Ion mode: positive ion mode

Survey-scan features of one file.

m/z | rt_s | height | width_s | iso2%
772.499 | 852 | 5.0e1 | 8 | -
659.376 | 852 | 4.8e1 | 5 | -
911.985 | 852 | 4.5e1 | 13 | -
951.569 | 852 | 4.1e1 | 11 | -
263.232 | 852 | 3.9e1 | 3 | -
508.359 | 852 | 3.8e1 | 7 | -
300.202 | 852 | 3.6e1 | 11 | -
273.179 | 852 | 3.6e1 | 2 | -
610.454 | 852 | 3.4e1 | 7 | -
623.390 | 852 | 8.6e1 | 3 | -
517.349 | 852 | 7.0e1 | 9 | -
655.424 | 852 | 4.6e1 | 4 | -
648.412 | 852 | 3.7e1 | 5 | -
857.505 | 852 | 3.5e1 | 5 | -
835.420 | 853 | 1.3e2 | 14 | -
632.406 | 853 | 9.9e1 | 18 | -
574.402 | 853 | 8.1e1 | 9 | -
470.280 | 853 | 6.5e1 | 9 | -
986.605 | 853 | 5.9e1 | 7 | -
167.108 | 853 | 5.8e1 | 14 | -
563.388 | 853 | 4.9e1 | 14 | -
1025.515 | 853 | 3.8e1 | 4 | -
365.246 | 853 | 8.4e1 | 11 | -
643.450 | 853 | 6.7e1 | 6 | -
992.564 | 853 | 5.7e1 | 17 | -
140.991 | 853 | 5.2e1 | 5 | -
519.365 | 853 | 3.8e1 | 13 | -
490.357 | 853 | 3.8e1 | 9 | -
815.445 | 854 | 1.2e2 | 14 | -
635.421 | 854 | 1.0e2 | 5 | -
475.340 | 854 | 9.6e1 | 11 | -
488.344 | 854 | 8.8e1 | 10 | -
851.417 | 854 | 8.7e1 | 16 | -
650.412 | 854 | 7.5e1 | 12 | -
910.483 | 854 | 7.5e1 | 20 | -
613.392 | 854 | 6.4e1 | 14 | -
997.353 | 854 | 4.5e1 | 7 | -
407.261 | 854 | 3.9e1 | 6 | -
827.511 | 854 | 5.6e1 | 7 | -
816.942 | 854 | 5.5e1 | 8 | -
807.456 | 854 | 5.0e1 | 9 | -
411.257 | 854 | 3.7e1 | 3 | -
797.524 | 855 | 1.2e2 | 11 | -
665.401 | 855 | 6.4e1 | 4 | -
840.543 | 855 | 5.6e1 | 12 | -
625.443 | 855 | 5.2e1 | 7 | -
674.439 | 855 | 5.1e1 | 7 | -
505.349 | 855 | 4.5e1 | 11 | -
245.883 | 855 | 4.2e1 | 3 | -
656.440 | 855 | 3.4e1 | 8 | -
661.400 | 855 | 6.9e1 | 11 | -
367.139 | 855 | 6.8e1 | 19 | -
836.419 | 855 | 6.3e1 | 5 | -
803.470 | 855 | 5.7e1 | 4 | -
476.349 | 855 | 4.3e1 | 5 | -
811.531 | 855 | 4.2e1 | 8 | -
882.412 | 855 | 3.8e1 | 3 | -
620.422 | 855 | 3.7e1 | 5 | -
935.330 | 855 | 3.5e1 | 10 | -
485.283 | 855 | 3.4e1 | 7 | -
503.361 | 856 | 7.8e1 | 11 | -
381.242 | 856 | 7.0e1 | 9 | -
343.231 | 856 | 6.8e1 | 7 | -
435.287 | 856 | 5.9e1 | 12 | -
689.410 | 856 | 5.1e1 | 4 | -
741.447 | 856 | 5.0e1 | 12 | -
415.246 | 856 | 4.1e1 | 7 | -
499.342 | 856 | 3.8e1 | 10 | -
579.389 | 856 | 3.8e1 | 6 | -
529.384 | 856 | 1.2e2 | 20 | -
426.198 | 856 | 6.1e1 | 14 | -
138.978 | 856 | 5.4e1 | 11 | -
521.240 | 856 | 4.1e1 | 15 | -
571.402 | 856 | 3.8e1 | 5 | -
911.996 | 856 | 3.7e1 | 4 | -
407.256 | 856 | 3.5e1 | 2 | -
382.247 | 857 | 4.5e1 | 25 | -
641.446 | 857 | 4.3e1 | 12 | -
787.501 | 857 | 3.8e1 | 13 | -
580.385 | 857 | 3.6e1 | 5 | -
574.396 | 857 | 7.8e1 | 12 | -
655.450 | 857 | 6.0e1 | 7 | -
771.507 | 857 | 5.2e1 | 3 | -
918.977 | 857 | 3.7e1 | 4 | -
557.387 | 857 | 3.7e1 | 12 | -
245.879 | 857 | 3.6e1 | 4 | -
816.956 | 857 | 3.2e1 | 4 | -
517.355 | 858 | 1.2e2 | 14 | -
673.428 | 858 | 1.2e2 | 15 | -
140.995 | 858 | 5.3e1 | 7 | -
409.266 | 858 | 4.9e1 | 6 | -
518.351 | 858 | 4.5e1 | 8 | -
451.196 | 858 | 4.1e1 | 5 | -
992.565 | 858 | 3.5e1 | 5 | -
333.206 | 858 | 3.4e1 | 5 | -
395.255 | 858 | 5.7e1 | 9 | -
647.397 | 858 | 4.9e1 | 5 | -
884.556 | 858 | 4.1e1 | 3 | -
654.421 | 858 | 3.7e1 | 5 | -
398.245 | 858 | 3.5e1 | 4 | -
